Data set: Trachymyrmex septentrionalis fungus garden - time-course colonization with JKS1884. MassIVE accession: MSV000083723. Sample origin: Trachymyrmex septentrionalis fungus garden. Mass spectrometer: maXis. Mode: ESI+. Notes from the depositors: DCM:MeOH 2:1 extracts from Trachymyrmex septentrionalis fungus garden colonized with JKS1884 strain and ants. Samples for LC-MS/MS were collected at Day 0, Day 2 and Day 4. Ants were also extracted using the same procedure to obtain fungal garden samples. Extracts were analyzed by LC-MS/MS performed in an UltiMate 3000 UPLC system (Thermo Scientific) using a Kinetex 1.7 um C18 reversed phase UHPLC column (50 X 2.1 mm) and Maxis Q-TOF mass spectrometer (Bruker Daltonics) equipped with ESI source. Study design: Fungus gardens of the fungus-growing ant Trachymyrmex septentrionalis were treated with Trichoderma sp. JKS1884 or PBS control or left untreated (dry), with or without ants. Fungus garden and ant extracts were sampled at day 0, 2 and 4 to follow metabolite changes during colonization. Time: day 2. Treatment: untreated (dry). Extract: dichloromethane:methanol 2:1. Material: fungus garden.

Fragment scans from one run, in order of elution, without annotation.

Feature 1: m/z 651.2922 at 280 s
strong (>30%): 337.141
medium (5-30%): 338.145 315.160 187.076
weak (<5%): 177.056 355.147 335.220 316.162 339.145

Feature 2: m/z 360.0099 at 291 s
strong (>30%): 300.290 282.279
medium (5-30%): 119.088 256.269 301.179 111.083 283.284 270.282 301.282 173.120 183.123 165.093 192.102 149.097

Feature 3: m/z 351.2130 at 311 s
strong (>30%): 207.099
medium (5-30%): 263.124 208.101 222.121 273.099 205.117
weak (<5%): 277.143 351.215 291.154 349.199 259.080 204.110 333.198 163.109

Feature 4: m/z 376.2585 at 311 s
strong (>30%): 376.258
medium (5-30%): 302.185 292.201 209.129 293.186 275.174 218.129 303.188
weak (<5%): 208.145 358.247 219.113 294.189 210.116 210.128

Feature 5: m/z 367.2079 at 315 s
strong (>30%): 207.099
medium (5-30%): 208.102 333.201 221.113 195.099 317.210 247.085 267.119 334.206 242.142 224.126 189.090 205.122 235.138

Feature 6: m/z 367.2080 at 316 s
strong (>30%): 207.099
medium (5-30%): 208.103 224.129 221.116 242.138 333.202 170.118
weak (<5%): 205.119 279.119 233.116 135.080 196.134 222.117 195.102

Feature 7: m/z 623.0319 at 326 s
strong (>30%): 540.006 623.032 477.989 558.017
medium (5-30%): 475.992 393.970 455.987 413.975 415.972 541.008 331.954 351.961 457.984 289.943

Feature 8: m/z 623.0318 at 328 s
strong (>30%): 540.006 623.033 477.989 558.017
medium (5-30%): 393.971 475.994 455.986 413.977 415.973 541.009 331.953 351.960 457.981 373.964

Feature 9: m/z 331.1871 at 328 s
strong (>30%): 331.186
medium (5-30%): 105.072 131.087 161.134 203.105 109.104 159.118 329.102 173.134 107.086 177.122 195.141 125.099 259.069

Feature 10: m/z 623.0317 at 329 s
strong (>30%): 623.031 540.006 477.989 558.017
medium (5-30%): 393.969 475.994 455.986 413.975 415.971 331.953 541.010 351.960 289.943 457.982

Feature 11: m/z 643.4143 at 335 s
strong (>30%): 331.189 335.216 333.202
medium (5-30%): 332.188 318.302 207.175 300.288 131.084 185.126 336.220 165.089 602.019 291.158 259.079

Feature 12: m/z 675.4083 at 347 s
strong (>30%): 195.099 367.208 351.213 251.124 221.117
medium (5-30%): 166.097 349.192 332.316 333.205 233.117 107.012 139.114 247.089 368.212

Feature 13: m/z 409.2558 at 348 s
strong (>30%): 281.135
medium (5-30%): 169.050 321.164 223.132 183.063 282.139 294.247 409.250 283.151 211.096 368.279 147.117 280.170
weak (<5%): 197.045

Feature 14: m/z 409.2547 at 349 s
strong (>30%): 321.165 281.136
medium (5-30%): 322.165 409.253 169.048 282.141 293.171 275.117
weak (<5%): 294.181 123.085 155.112 184.073 215.175 185.097

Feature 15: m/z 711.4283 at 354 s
strong (>30%): 367.207 221.115
medium (5-30%): 251.126 368.212 279.120 233.115 191.104 107.013 207.100 166.097 250.118 222.121 249.109
weak (<5%): 194.127

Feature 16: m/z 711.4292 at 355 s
strong (>30%): 367.208 221.115 251.125
medium (5-30%): 365.225 279.119 368.208 184.073 195.101 236.136 233.114 207.099 191.105 167.104 149.057

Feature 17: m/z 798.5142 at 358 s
strong (>30%): 313.273
medium (5-30%): 454.291 314.276 436.281 282.279 455.299 393.238
weak (<5%): 216.064 437.282 452.336 315.280 195.100 155.013

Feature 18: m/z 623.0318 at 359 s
strong (>30%): 540.005 623.031 477.989 558.017
medium (5-30%): 475.993 455.987 393.969 415.972 413.976 541.008 331.953 351.958 289.943 373.964

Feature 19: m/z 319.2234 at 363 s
strong (>30%): 319.224
medium (5-30%): 301.210 171.039 169.104 207.093 107.092 121.067 149.129 147.088 102.093 186.128 173.129 259.153 263.144

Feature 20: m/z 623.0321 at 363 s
strong (>30%): 623.032 540.006 477.989 558.016
medium (5-30%): 393.970 475.992 455.987 413.976 415.971 331.953 541.007 351.960 289.941 457.985

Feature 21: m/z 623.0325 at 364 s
strong (>30%): 623.033 540.006 477.988 558.016
medium (5-30%): 393.970 475.992 455.986 413.976 541.009 331.952 415.973 351.959 289.942 457.982

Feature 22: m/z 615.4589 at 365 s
strong (>30%): 319.223
medium (5-30%): 320.227 301.212
weak (<5%): 302.220 321.230

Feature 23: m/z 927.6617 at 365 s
strong (>30%): 353.198 335.188
medium (5-30%): 595.404 354.199 336.193 371.210 613.415 317.176 631.432 596.410
weak (<5%): 632.432 614.418 337.196 355.204

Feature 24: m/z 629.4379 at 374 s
strong (>30%): 317.207
medium (5-30%): 318.211 247.130 335.218 207.099
weak (<5%): 369.194 319.217 336.223 248.135

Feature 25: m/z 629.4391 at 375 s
strong (>30%): 317.207
medium (5-30%): 318.210 335.218 369.195 207.098
weak (<5%): 351.183 336.219 339.189 247.129

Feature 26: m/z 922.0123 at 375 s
strong (>30%): 922.014 627.390
medium (5-30%): 369.194 628.394 351.185
weak (<5%): 339.191 629.403 629.447 317.207 630.401 630.473 261.148 373.191 789.991

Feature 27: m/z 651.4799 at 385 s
strong (>30%): 337.233 235.131 177.125
medium (5-30%): 338.236 207.098 335.217 221.115 319.226 236.131 195.137 166.098
weak (<5%): 178.129 195.098 149.093

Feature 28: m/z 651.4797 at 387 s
strong (>30%): 337.233 177.126
medium (5-30%): 338.237 195.136 319.223 178.129 195.100 166.097 207.099
weak (<5%): 221.115 320.229 339.240 247.085

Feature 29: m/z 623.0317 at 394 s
strong (>30%): 540.005 623.031 477.987 558.017
medium (5-30%): 393.970 475.993 455.986 413.977 415.970 541.009 331.953 351.960 457.984 289.940

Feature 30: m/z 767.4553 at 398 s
strong (>30%): 184.075 767.456 333.204 461.251 573.337 607.345 389.228
medium (5-30%): 467.316 263.128 317.213 423.236 517.350 251.125 207.101

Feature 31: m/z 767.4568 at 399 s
strong (>30%): 767.451 607.346 467.312 573.338 263.126 207.099 184.076 423.234 389.226 461.248 333.203 468.316 447.235 435.233

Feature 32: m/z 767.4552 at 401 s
strong (>30%): 461.251 607.347 767.453 447.232 573.340 184.074 333.202 445.255 207.099 519.254 587.361 574.344 349.161 608.351

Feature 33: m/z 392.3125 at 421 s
strong (>30%): 262.178
medium (5-30%): 263.181 249.165 227.141 228.141 209.141 250.169 210.139 215.147 373.288 375.308 238.177 279.218
weak (<5%): 195.128

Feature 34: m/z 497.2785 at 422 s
strong (>30%): 497.279 441.213
medium (5-30%): 442.220 184.074 133.066 135.119 494.570 109.103 495.293 139.078 217.120 121.067 214.141 181.164

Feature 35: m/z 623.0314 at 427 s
strong (>30%): 540.006 623.031 477.989 558.017
medium (5-30%): 393.970 475.993 455.987 413.977 541.008 415.972 351.960 331.953 457.983 289.943

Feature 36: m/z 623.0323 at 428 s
strong (>30%): 540.005 623.033 477.989 558.017
medium (5-30%): 393.970 475.993 455.986 541.009 415.972 331.954 413.977 351.960 289.942 269.937

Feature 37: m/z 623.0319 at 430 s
strong (>30%): 623.032 540.006 477.989 558.016
medium (5-30%): 475.994 393.969 455.986 415.970 541.007 413.976 331.954 351.959 289.943 457.983

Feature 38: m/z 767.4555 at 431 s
strong (>30%): 184.074 435.233 595.341 561.341 449.252 323.145 423.233
medium (5-30%): 436.245 507.262 596.348 195.099 211.059 767.449 251.125

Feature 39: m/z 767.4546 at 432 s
strong (>30%): 435.235 595.344 184.074 449.248 436.236
medium (5-30%): 561.347 251.126 433.255 596.348 423.228 263.127 767.445 507.254 323.146

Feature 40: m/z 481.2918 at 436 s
strong (>30%): 481.291 355.223
medium (5-30%): 356.227
weak (<5%): 373.234 357.232

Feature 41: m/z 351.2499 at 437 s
strong (>30%): 221.113
medium (5-30%): 222.117 101.040 172.134 117.073 184.075 105.073 292.115
weak (<5%): 123.118 261.144 114.094 95.016 97.069 296.328

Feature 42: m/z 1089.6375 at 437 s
strong (>30%): 481.290 631.441 1089.646 482.297 629.435
medium (5-30%): 631.359 632.459 666.634 633.461 1087.620 207.098 391.247 347.178 630.429

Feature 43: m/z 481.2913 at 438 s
strong (>30%): 481.291 355.223
medium (5-30%): 356.227
weak (<5%): 373.232 357.231

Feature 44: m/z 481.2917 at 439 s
strong (>30%): 481.291 355.223
medium (5-30%): 356.226
weak (<5%): 357.225 373.233 153.091

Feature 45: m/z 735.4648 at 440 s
strong (>30%): 487.268 647.378 184.075 575.355 501.280 648.379 613.368 335.218 391.244
medium (5-30%): 485.287 488.271 333.203 463.265 263.126

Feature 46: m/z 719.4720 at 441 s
strong (>30%): 184.074 631.383 487.268 559.358
medium (5-30%): 577.514 573.376 632.385 463.271 335.219 719.466 575.357 557.357 488.267 578.522

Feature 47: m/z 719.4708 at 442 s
strong (>30%): 184.073 575.355 487.263 631.383 557.347 423.234
medium (5-30%): 559.362 335.220 463.262 577.518 719.475 632.381 576.360 573.372

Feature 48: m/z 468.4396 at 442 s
strong (>30%): 368.350 311.293 468.437 369.355
medium (5-30%): 312.300 102.096 328.319 412.373 173.131
weak (<5%): 131.090 370.362 103.100 466.359 149.130

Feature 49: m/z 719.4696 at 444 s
strong (>30%): 184.074 631.380 575.358 591.354 447.234 559.357 487.265 577.517 423.236 445.256 557.339 576.358 463.268 335.217

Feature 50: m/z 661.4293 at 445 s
strong (>30%): 501.318 317.208 207.099 333.206 661.424 515.335
medium (5-30%): 318.212 233.118 499.337 247.131 221.117 335.221 251.093 627.422

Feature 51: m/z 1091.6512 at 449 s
strong (>30%): 1091.653 933.561 1089.634 681.451 934.561
medium (5-30%): 739.436 1045.601 443.240 487.270 429.225 601.340 723.439 1057.655 333.208

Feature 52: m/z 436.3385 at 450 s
strong (>30%): 436.338
medium (5-30%): 280.189 207.100
weak (<5%): 109.100 147.086 168.102 205.162 133.113 107.075 201.166 264.238 241.165 303.271 131.086

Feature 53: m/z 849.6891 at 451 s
strong (>30%): 436.337 184.073
medium (5-30%): 437.344 207.101 175.149 145.103 275.203 95.053 109.103 280.189 201.130 215.138 368.352 137.096

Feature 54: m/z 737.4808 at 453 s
strong (>30%): 184.074 407.238 737.482 423.231 435.235 223.131 263.123 349.163 447.232
medium (5-30%): 577.365 335.143 607.344 405.223 253.107

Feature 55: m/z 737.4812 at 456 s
strong (>30%): 447.235 184.074 461.251 607.347 737.478 263.126 577.369
medium (5-30%): 448.242 573.339 735.469 445.260 335.144 435.238 207.100

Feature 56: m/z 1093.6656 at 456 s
strong (>30%): 1093.668
medium (5-30%): 1091.659 933.566 934.557 333.206 1005.588 459.232 1060.677 275.198 1090.634 251.119 1006.583 935.563 749.439

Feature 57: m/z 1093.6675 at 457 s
strong (>30%): 1093.668
medium (5-30%): 933.555 333.201 1005.587 934.562 1091.653 1059.667 603.357 1006.575 627.353 405.226 489.241 555.337 349.202

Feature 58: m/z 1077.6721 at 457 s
strong (>30%): 1077.672
medium (5-30%): 1075.651 917.560 918.563 989.586 829.485 333.204 915.580 351.213 699.440 757.450 587.349 783.463 883.552

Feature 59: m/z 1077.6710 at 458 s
strong (>30%): 1077.669
medium (5-30%): 917.559 1075.658 989.576 918.556 333.201 627.342 931.585 757.451 555.328 1043.661 251.125 697.426 603.346

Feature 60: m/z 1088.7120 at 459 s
strong (>30%): 277.215 275.201 161.134 933.554 137.099 163.113 133.103 1088.710 109.103 147.120 119.087 227.127 121.103 257.192
